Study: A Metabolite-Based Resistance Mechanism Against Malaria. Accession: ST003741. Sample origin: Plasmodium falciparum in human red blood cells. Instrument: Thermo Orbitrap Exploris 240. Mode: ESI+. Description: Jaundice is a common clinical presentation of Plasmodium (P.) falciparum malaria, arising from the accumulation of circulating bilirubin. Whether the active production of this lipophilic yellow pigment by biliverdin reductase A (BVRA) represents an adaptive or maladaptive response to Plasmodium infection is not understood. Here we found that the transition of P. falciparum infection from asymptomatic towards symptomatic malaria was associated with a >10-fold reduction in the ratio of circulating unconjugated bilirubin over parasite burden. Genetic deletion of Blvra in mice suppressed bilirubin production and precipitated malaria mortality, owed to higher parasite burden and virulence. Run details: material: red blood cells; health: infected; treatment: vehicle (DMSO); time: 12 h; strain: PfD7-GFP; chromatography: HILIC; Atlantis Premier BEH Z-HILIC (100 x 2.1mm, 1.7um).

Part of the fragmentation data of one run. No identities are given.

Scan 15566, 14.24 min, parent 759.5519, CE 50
740.548 100
654.357 68
453.551 60

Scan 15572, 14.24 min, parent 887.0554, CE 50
110.072 100
681.700 31
199.955 31
257.159 31
308.163 28
332.988 27

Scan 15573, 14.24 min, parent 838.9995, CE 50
110.072 100
120.080 55
203.410 39
98.079 35
140.356 34

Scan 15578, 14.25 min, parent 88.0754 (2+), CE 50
88.076 100
70.065 49
43.018 20
46.784 9
91.692 8
54.813 8
72.740 8
46.830 8
109.265 8
91.079 8
61.059 8

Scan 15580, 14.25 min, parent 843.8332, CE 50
1005.526 100
865.482 83

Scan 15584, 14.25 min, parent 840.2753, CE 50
729.470 100
460.677 87
589.899 84
509.056 83
446.096 80
563.039 80
619.905 79
744.903 77
797.227 76
804.349 73
489.206 63

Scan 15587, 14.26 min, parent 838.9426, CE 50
110.071 100
120.081 52
129.103 38
608.840 34
739.743 30

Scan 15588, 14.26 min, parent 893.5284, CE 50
839.472 100
658.304 98
767.451 86
772.600 72

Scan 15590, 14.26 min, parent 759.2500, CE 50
658.524 100

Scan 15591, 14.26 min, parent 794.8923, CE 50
391.268 100
414.997 96
440.797 89
201.147 87
563.457 79
129.105 78
246.142 78

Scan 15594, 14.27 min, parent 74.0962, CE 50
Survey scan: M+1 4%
74.096 100
46.065 11

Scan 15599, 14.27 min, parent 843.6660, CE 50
836.951 100
737.402 73

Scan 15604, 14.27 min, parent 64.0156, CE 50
45.938 100
45.688 98
46.500 91
43.978 91
47.410 91
55.604 88
41.104 80
62.155 80
54.977 80
54.797 80
41.542 76
40.771 75
55.846 74
59.624 74
42.507 72
43.283 72

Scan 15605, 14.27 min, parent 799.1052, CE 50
1096.379 100
2309.480 95
2124.039 91
1274.299 90
1068.887 88

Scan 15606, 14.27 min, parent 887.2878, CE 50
110.071 100
194.160 49
168.874 48
840.082 43
529.352 42
131.840 42

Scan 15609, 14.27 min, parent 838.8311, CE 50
110.071 100
129.102 44
459.419 44
714.860 41

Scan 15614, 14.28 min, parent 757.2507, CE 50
755.200 100
654.363 81
747.041 66
575.280 60
468.206 59

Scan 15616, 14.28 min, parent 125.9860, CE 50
84.960 100
95.063 50
64.093 45

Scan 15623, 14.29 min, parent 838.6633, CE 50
110.071 100
120.081 87
605.177 57
136.076 53
333.274 52
214.023 49
334.268 48

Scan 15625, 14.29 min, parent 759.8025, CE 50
534.370 100

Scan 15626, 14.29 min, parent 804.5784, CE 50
110.072 100
86.096 41
539.510 37
205.125 33

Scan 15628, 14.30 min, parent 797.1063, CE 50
767.450 100
654.361 78
553.308 57
768.445 45
637.333 44
467.190 36
655.362 34
524.244 33
537.272 33
554.296 31
791.409 31
772.426 30
589.347 27
688.404 26
550.302 26

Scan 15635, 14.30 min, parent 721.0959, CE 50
519.742 100

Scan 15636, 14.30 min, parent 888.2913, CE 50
110.072 100
228.430 40
148.462 33
266.436 28

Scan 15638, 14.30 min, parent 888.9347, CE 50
110.072 100
120.080 41
112.044 24
141.912 22

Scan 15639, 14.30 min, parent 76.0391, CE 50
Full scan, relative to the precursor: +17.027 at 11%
76.039 100
49.622 49
41.276 48

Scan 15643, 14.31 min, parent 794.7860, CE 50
244.764 100
170.653 89
203.823 79
107.612 74
149.285 74
91.800 74
96.351 72
136.263 67

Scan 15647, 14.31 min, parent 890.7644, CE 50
654.355 100
767.445 79
655.349 46
553.310 45
546.269 39
813.433 35
768.445 32
820.471 31
656.364 29
866.504 29
441.193 28
524.253 27
466.278 26
467.185 25
773.424 25
750.440 25
749.449 24
867.512 23

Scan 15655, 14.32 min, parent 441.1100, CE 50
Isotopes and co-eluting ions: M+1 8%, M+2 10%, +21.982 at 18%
76.022 100
179.048 100
88.022 97
134.027 67
86.887 64
241.125 63
284.006 60
196.149 54

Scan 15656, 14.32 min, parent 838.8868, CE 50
110.072 100
129.102 72
120.080 60
418.201 44
597.103 43
398.409 40
218.810 39
398.123 39
218.232 38
201.163 37

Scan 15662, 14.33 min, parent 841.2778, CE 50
654.357 100
767.438 91
772.925 39
768.450 36
637.323 34
553.307 33
655.355 30
749.438 27
813.423 23
554.284 23
620.846 23
484.287 22
726.388 21
812.433 20
839.172 20
476.267 20
732.421 19
536.284 19

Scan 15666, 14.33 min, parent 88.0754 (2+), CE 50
88.076 100
70.065 52
43.018 22
146.052 9
43.054 9
57.536 8
65.247 8
170.621 8
43.537 7

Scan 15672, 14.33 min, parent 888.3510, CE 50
110.071 100
228.415 42
228.440 38
131.779 36
119.743 35
123.267 32
611.998 32
274.771 31
121.398 31

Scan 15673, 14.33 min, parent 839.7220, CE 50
110.071 100
129.103 33
120.081 23
126.883 19

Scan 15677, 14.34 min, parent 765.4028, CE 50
110.071 100
641.184 45
752.080 42
86.096 38
84.081 36
485.477 34
506.441 33
81.056 32

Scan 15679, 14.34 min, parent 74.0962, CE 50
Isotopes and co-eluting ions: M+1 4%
74.096 100
46.065 11

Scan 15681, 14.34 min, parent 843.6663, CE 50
836.414 100
654.364 85
422.296 81
539.225 78

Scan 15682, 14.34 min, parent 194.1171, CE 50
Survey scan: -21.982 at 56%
135.044 100
194.117 68
58.065 48
107.049 31
73.023 12

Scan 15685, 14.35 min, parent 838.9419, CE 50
110.071 100
120.081 68
129.102 49
98.810 36
245.411 33

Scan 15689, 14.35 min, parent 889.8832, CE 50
767.442 100
883.414 100
654.357 93
599.325 89

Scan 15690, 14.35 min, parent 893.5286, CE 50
767.438 100
831.718 97

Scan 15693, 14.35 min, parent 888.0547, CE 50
110.071 100
120.081 39
468.122 29
372.912 28
384.353 28

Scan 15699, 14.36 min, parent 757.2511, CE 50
753.447 100
654.356 97
617.339 91
597.643 87
416.257 78

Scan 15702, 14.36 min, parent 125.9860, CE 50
84.960 100
103.524 56
90.318 54
110.365 48
54.805 47

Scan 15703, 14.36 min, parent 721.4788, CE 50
579.512 100
579.648 95

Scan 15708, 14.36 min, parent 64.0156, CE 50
44.437 100
50.316 96

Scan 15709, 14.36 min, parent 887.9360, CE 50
110.071 100
129.102 38
187.019 31
551.422 28
293.059 28

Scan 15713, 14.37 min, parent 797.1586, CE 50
654.361 100
767.446 62
772.424 42
524.248 31
733.413 29
768.436 27
693.381 26
637.322 24
775.408 24
749.424 24
727.401 23
794.155 22

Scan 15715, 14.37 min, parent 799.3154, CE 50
799.435 100
2443.526 69
2448.135 62
1360.252 61

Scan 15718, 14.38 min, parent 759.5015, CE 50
602.405 100
506.221 83
538.958 79
436.398 73

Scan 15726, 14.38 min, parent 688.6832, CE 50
86.096 100
84.081 90
110.072 86
120.081 54

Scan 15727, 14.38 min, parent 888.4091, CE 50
110.072 100
183.279 32
142.498 32

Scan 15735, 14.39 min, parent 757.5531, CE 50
654.365 100
655.366 79
528.507 70

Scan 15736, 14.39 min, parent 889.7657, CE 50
1034.121 100
1684.261 100

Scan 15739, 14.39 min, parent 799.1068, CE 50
654.369 100
448.207 69

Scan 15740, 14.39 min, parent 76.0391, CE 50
76.039 100
52.243 78
57.609 69
40.441 67
54.027 65

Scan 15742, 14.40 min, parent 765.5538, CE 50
110.071 100
86.097 53
532.870 36
181.950 34
84.081 31

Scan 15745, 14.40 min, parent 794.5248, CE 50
84.707 100
133.730 97

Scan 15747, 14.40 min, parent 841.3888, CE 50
767.438 100
654.361 89
553.314 57
772.426 54
655.361 52
467.187 51
749.435 48
820.482 41
831.466 41
637.337 39
554.299 33
838.394 29
400.157 29
768.442 27
564.298 27
524.247 26
829.454 25
538.226 24

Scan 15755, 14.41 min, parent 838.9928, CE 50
110.072 100
120.081 38
574.139 31
123.902 31
367.768 29

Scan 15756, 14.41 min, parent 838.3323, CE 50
110.071 100
369.702 41

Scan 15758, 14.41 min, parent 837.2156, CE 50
110.071 100
132.550 24
763.783 22

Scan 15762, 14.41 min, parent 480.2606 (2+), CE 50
721.398 100
124.468 98
202.339 81
634.208 81
164.945 75
181.856 74

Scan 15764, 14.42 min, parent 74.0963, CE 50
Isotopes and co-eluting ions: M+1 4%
74.096 100
46.065 11

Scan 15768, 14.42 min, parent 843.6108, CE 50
767.456 100
711.537 64
553.305 50
473.504 49

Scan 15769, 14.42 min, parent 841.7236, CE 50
654.355 100
767.446 89
768.443 42
772.428 37
553.311 36
772.927 31
467.190 29
524.250 29
820.491 28
708.360 27
600.300 25
637.335 25
795.423 23
749.451 23
775.417 21
485.287 20
769.437 20
400.164 19

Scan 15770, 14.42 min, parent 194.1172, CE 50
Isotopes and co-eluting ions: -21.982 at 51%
135.044 100
194.117 59
58.065 29
107.049 18
67.020 12

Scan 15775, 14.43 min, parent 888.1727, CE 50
110.071 100
129.101 35
455.916 30
454.483 28
879.280 27

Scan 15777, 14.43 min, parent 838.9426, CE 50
110.072 100
120.081 80
763.661 37
687.327 37
129.102 35
195.984 31

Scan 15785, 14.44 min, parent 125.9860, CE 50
84.960 100
108.045 85
59.058 77
94.870 68
90.041 61

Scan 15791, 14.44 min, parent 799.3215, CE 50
742.368 100
654.366 83
422.170 70

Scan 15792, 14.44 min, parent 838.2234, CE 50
110.071 100
402.433 75
123.111 74
469.300 67
250.900 65
324.898 63

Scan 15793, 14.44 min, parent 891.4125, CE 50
654.359 100
767.447 73
768.451 68
655.362 49
467.184 39
808.424 39
545.284 33
553.305 32
678.369 30
466.289 29

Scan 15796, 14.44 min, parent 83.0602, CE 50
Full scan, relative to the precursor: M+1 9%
42.034 100
83.060 28
